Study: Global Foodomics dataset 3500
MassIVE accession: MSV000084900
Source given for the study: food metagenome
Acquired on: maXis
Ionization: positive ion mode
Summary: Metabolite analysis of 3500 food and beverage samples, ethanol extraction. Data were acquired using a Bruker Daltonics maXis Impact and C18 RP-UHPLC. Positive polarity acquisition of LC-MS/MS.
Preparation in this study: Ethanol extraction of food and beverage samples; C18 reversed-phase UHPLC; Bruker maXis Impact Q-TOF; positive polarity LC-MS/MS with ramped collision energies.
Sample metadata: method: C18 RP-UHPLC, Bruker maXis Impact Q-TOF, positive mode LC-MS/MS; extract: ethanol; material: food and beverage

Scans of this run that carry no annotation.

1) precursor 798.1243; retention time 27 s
[160.075, 100]
[161.079, 12]
[177.102, 26]
[178.105, 4]
[622.028, 20]
[623.029, 3]

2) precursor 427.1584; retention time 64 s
[98.976, 6]
[110.977, 4]
[128.985, 4]
[136.063, 4]
[143.003, 4]
[161.012, 4]
[163.043, 4]
[177.005, 5]
[179.024, 3]
[201.006, 8]
[203.058, 5]
[219.016, 20]
[237.026, 18]
[247.092, 5]
[250.145, 6]
[255.021, 7]
[265.107, 5]
[268.165, 7]
[273.028, 11]
[333.030, 8]
[345.179, 6]
[381.047, 4]
[399.061, 13]
[400.064, 4]
[424.188, 5]
[427.158, 100]

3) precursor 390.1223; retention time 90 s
[134.057, 5]
[144.084, 8]
[163.088, 16]
[263.118, 100]
[264.119, 19]
[275.117, 10]
[292.138, 7]
[361.094, 8]

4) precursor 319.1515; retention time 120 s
[132.045, 11]
[134.060, 5]
[150.053, 9]
[151.061, 7]
[176.070, 5]
[187.087, 5]
[231.078, 32]
[232.080, 5]
[233.137, 7]
[242.094, 3]
[257.103, 6]
[259.117, 40]
[260.120, 4]
[277.130, 100]
[278.132, 13]
[284.116, 16]
[302.126, 46]
[303.128, 3]
[319.152, 11]

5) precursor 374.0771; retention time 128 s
[89.039, 2]
[117.033, 5]
[135.044, 16]
[145.029, 13]
[163.039, 100]
[164.043, 11]
[165.045, 3]
[231.015, 2]
[237.008, 2]
[255.020, 4]
[273.030, 8]

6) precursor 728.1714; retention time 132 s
[163.039, 60]
[164.042, 8]
[197.039, 2]
[215.052, 2]
[355.103, 11]
[359.073, 4]
[371.168, 4]
[375.133, 3]
[377.085, 100]
[378.086, 8]
[622.031, 2]

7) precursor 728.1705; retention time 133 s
[135.047, 2]
[163.040, 85]
[164.041, 10]
[197.039, 3]
[215.051, 4]
[247.050, 3]
[355.101, 11]
[359.072, 7]
[371.172, 2]
[373.082, 3]
[377.085, 100]
[378.085, 15]
[379.087, 2]
[429.068, 4]
[622.032, 3]

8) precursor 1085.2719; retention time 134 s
[163.040, 14]
[164.043, 2]
[355.102, 3]
[356.105, 2]
[374.081, 2]
[377.085, 100]
[378.090, 20]
[379.091, 5]
[747.140, 2]

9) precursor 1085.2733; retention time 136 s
[163.039, 13]
[164.041, 4]
[355.107, 3]
[377.086, 100]
[378.088, 20]
[379.104, 3]

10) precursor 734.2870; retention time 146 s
[127.039, 2]
[137.059, 40]
[138.063, 4]
[145.049, 10]
[163.059, 2]
[179.070, 42]
[180.082, 8]
[197.081, 32]
[198.085, 4]
[214.105, 4]
[297.082, 2]
[373.182, 3]
[376.160, 17]
[377.166, 2]
[378.108, 11]
[381.116, 100]
[382.122, 4]
[397.081, 9]
[398.087, 2]
[415.091, 2]

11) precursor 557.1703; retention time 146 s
[85.031, 2]
[127.040, 6]
[137.058, 11]
[145.049, 7]
[163.039, 3]
[179.068, 5]
[199.047, 8]
[208.049, 35]
[217.058, 4]
[235.029, 5]
[237.025, 3]
[253.039, 4]
[271.047, 10]
[280.073, 11]
[297.079, 5]
[378.106, 9]
[381.117, 3]
[397.080, 100]
[398.086, 23]
[399.089, 5]
[415.089, 17]
[416.092, 6]

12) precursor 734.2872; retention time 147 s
[127.040, 3]
[137.059, 32]
[138.064, 3]
[145.050, 10]
[179.070, 39]
[180.081, 6]
[197.081, 23]
[198.084, 3]
[208.050, 3]
[214.108, 3]
[280.072, 3]
[376.161, 14]
[378.108, 9]
[381.116, 100]
[382.119, 4]
[397.081, 11]
[415.089, 2]

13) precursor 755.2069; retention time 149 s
[129.055, 8]
[145.051, 4]
[271.049, 7]
[355.100, 5]
[377.105, 9]
[378.116, 3]
[381.115, 6]
[395.133, 4]
[397.083, 97]
[398.083, 21]
[399.091, 100]
[400.096, 11]
[401.095, 4]
[415.091, 22]
[416.097, 3]
[755.215, 4]

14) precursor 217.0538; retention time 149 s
[115.054, 8]
[137.057, 17]
[142.066, 40]
[143.068, 5]
[146.996, 5]
[161.013, 6]
[170.059, 100]
[177.994, 6]
[179.002, 9]
[188.072, 10]
[193.021, 7]

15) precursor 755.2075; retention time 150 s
[129.054, 22]
[145.047, 5]
[271.046, 9]
[355.102, 14]
[356.100, 5]
[377.108, 14]
[381.116, 12]
[397.081, 73]
[398.086, 10]
[399.090, 100]
[400.094, 14]
[403.093, 6]
[415.093, 12]
[416.093, 6]

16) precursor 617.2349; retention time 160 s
[248.978, 4]
[287.952, 4]
[289.943, 6]
[290.923, 7]
[309.075, 29]
[310.078, 6]
[311.092, 84]
[312.097, 17]
[329.959, 6]
[331.955, 9]
[337.071, 90]
[338.074, 19]
[351.960, 9]
[352.938, 5]
[353.955, 4]
[355.083, 12]
[373.185, 17]
[373.964, 4]
[374.187, 8]
[383.158, 4]
[384.169, 4]
[393.971, 21]
[395.973, 6]
[413.972, 15]
[415.972, 17]
[425.163, 4]
[455.983, 13]
[457.987, 6]
[475.994, 20]
[477.988, 26]
[529.133, 6]
[540.006, 100]
[558.018, 37]
[600.213, 4]
[602.029, 5]
[617.237, 44]

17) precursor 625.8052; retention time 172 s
[244.131, 3]
[289.943, 2]
[306.179, 5]
[331.953, 2]
[357.179, 9]
[379.103, 2]
[385.222, 5]
[393.971, 4]
[413.976, 3]
[427.739, 4]
[428.241, 2]
[455.989, 3]
[470.309, 4]
[475.993, 2]
[476.994, 2]
[477.988, 6]
[478.990, 4]
[498.306, 11]
[499.307, 2]
[540.006, 11]
[541.011, 8]
[558.013, 3]
[559.020, 5]
[622.028, 52]
[623.033, 100]
[624.035, 18]

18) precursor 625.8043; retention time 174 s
[244.127, 2]
[306.181, 4]
[331.954, 2]
[351.960, 2]
[357.174, 3]
[373.183, 8]
[379.100, 6]
[385.220, 3]
[393.969, 4]
[415.970, 2]
[428.247, 2]
[455.987, 2]
[470.310, 2]
[475.992, 4]
[476.998, 3]
[477.987, 4]
[478.987, 3]
[498.303, 7]
[540.006, 13]
[541.009, 7]
[558.016, 3]
[559.018, 3]
[622.028, 51]
[623.031, 100]
[624.036, 19]

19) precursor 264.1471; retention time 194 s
[72.082, 13]
[98.061, 50]
[119.049, 14]
[132.041, 12]
[137.060, 43]
[147.045, 21]
[158.035, 17]
[161.058, 17]
[173.060, 33]
[175.039, 15]
[176.062, 12]
[177.069, 24]
[186.031, 57]
[187.036, 14]
[189.056, 19]
[194.073, 30]
[201.056, 79]
[202.058, 14]
[205.064, 85]
[206.069, 20]
[207.066, 13]
[219.081, 16]
[221.060, 37]
[222.067, 80]
[223.071, 16]
[233.060, 80]
[234.066, 38]
[235.073, 17]
[237.050, 13]
[237.091, 80]
[239.070, 19]
[249.054, 36]
[250.062, 100]
[251.069, 35]
[261.055, 20]
[262.057, 13]

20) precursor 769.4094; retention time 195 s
[169.094, 9]
[169.134, 28]
[170.141, 6]
[197.130, 34]
[247.133, 7]
[256.128, 22]
[268.166, 33]
[269.170, 8]
[303.054, 7]
[337.192, 7]
[344.181, 100]
[345.182, 10]
[355.197, 34]
[398.246, 7]
[408.227, 21]
[415.218, 28]
[416.230, 8]
[426.232, 40]
[427.234, 10]
[459.187, 6]
[611.344, 24]
[612.351, 8]
[769.417, 18]

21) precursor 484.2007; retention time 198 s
[109.029, 6]
[120.082, 9]
[122.025, 7]
[144.080, 30]
[162.091, 8]
[163.038, 19]
[169.133, 11]
[185.132, 8]
[186.092, 14]
[197.130, 14]
[204.102, 10]
[225.164, 28]
[227.184, 10]
[234.086, 32]
[235.093, 43]
[241.119, 7]
[253.158, 11]
[257.132, 9]
[269.150, 11]
[271.043, 12]
[271.170, 36]
[272.170, 16]
[281.151, 9]
[288.125, 7]
[299.167, 11]
[303.140, 7]
[313.128, 7]
[324.143, 9]
[331.137, 16]
[374.178, 14]
[397.145, 18]
[439.156, 100]
[440.159, 13]
[441.167, 9]
[449.169, 6]
[466.198, 9]

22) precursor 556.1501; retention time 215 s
[100.020, 2]
[129.102, 2]
[146.027, 24]
[153.018, 100]
[154.024, 8]
[158.029, 4]
[171.011, 2]
[188.039, 11]
[202.053, 3]
[212.040, 3]
[248.058, 20]
[249.061, 5]
[266.069, 13]
[273.075, 7]
[307.117, 8]
[389.107, 4]
[469.167, 27]
[470.169, 3]
[493.174, 3]
[511.179, 81]
[512.183, 21]
[513.187, 3]

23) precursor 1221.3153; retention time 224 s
[129.054, 2]
[147.066, 2]
[303.050, 100]
[304.054, 15]
[305.055, 2]
[465.103, 15]
[466.107, 4]
[611.160, 2]

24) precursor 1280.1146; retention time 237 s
[1030.525, 3]
[1048.536, 3]
[1090.543, 4]
[1091.548, 2]
[1210.587, 21]
[1211.592, 13]
[1212.595, 5]
[1270.609, 100]
[1271.612, 65]
[1272.615, 27]
[1273.618, 9]
[1274.620, 2]

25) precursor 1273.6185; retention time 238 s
[1030.523, 6]
[1031.526, 3]
[1048.534, 5]
[1049.537, 3]
[1090.544, 6]
[1091.548, 3]
[1108.555, 2]
[1210.588, 33]
[1211.591, 21]
[1212.594, 8]
[1213.596, 2]
[1270.609, 100]
[1271.613, 80]
[1273.618, 9]

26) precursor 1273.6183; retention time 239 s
[1030.524, 6]
[1031.527, 3]
[1048.535, 4]
[1049.537, 2]
[1090.545, 6]
[1091.548, 3]
[1108.556, 2]
[1210.589, 31]
[1211.592, 20]
[1212.594, 8]
[1213.598, 2]
[1270.610, 100]
[1271.613, 78]
[1273.618, 9]

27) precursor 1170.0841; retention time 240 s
[127.039, 2]
[133.050, 3]
[145.050, 8]
[163.060, 10]
[255.211, 9]
[256.214, 2]
[273.221, 13]
[274.225, 2]
[295.103, 6]
[325.114, 6]
[397.313, 2]
[414.338, 7]
[415.324, 5]
[432.348, 15]
[433.351, 5]
[435.275, 3]
[594.401, 5]
[595.403, 2]
[652.409, 3]
[1030.524, 4]
[1032.539, 51]
[1033.538, 30]
[1034.544, 11]
[1035.541, 3]
[1048.529, 2]
[1050.549, 100]
[1051.552, 53]
[1052.555, 19]
[1053.559, 6]
[1090.546, 4]

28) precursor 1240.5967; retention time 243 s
[115.038, 1]
[133.050, 1]
[145.050, 1]
[163.059, 1]
[229.070, 1]
[255.210, 1]
[273.223, 1]
[295.102, 1]
[325.101, 1]
[383.298, 1]
[412.322, 1]
[430.330, 1]
[472.338, 1]
[473.343, 1]
[592.384, 1]
[634.392, 1]
[652.400, 2]
[814.459, 1]
[1000.513, 4]
[1001.517, 2]
[1018.524, 3]
[1019.526, 2]
[1060.537, 4]
[1061.530, 3]
[1062.538, 1]
[1078.539, 2]
[1079.556, 1]
[1180.573, 24]
[1181.578, 13]
[1182.581, 6]
[1183.587, 1]
[1210.594, 1]
[1211.606, 1]
[1212.605, 1]
[1213.610, 1]
[1240.596, 100]

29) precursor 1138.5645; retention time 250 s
[85.028, 1]
[127.039, 1]
[145.050, 7]
[163.038, 3]
[163.060, 10]
[255.212, 4]
[273.223, 5]
[325.114, 4]
[383.294, 3]
[412.323, 3]
[413.329, 1]
[430.337, 2]
[435.274, 3]
[472.342, 3]
[490.351, 2]
[574.374, 1]
[592.389, 2]
[634.392, 2]
[652.406, 2]
[1031.506, 2]
[1032.523, 1]
[1060.528, 6]
[1061.530, 3]
[1062.533, 2]
[1078.425, 1]
[1078.545, 49]
[1079.545, 29]
[1080.555, 10]
[1081.546, 3]
[1120.556, 5]
[1121.558, 5]
[1122.558, 2]
[1123.549, 1]
[1135.517, 3]
[1136.531, 2]
[1138.565, 100]

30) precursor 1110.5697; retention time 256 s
[145.050, 3]
[149.096, 2]
[163.060, 3]
[255.211, 3]
[273.221, 4]
[295.103, 2]
[414.337, 3]
[474.360, 3]
[576.391, 8]
[577.394, 3]
[636.412, 15]
[637.415, 6]
[1032.538, 68]
[1033.541, 38]
[1034.544, 13]
[1035.548, 3]
[1092.559, 100]
[1093.562, 61]
[1094.566, 23]
[1095.569, 5]
[1110.569, 5]
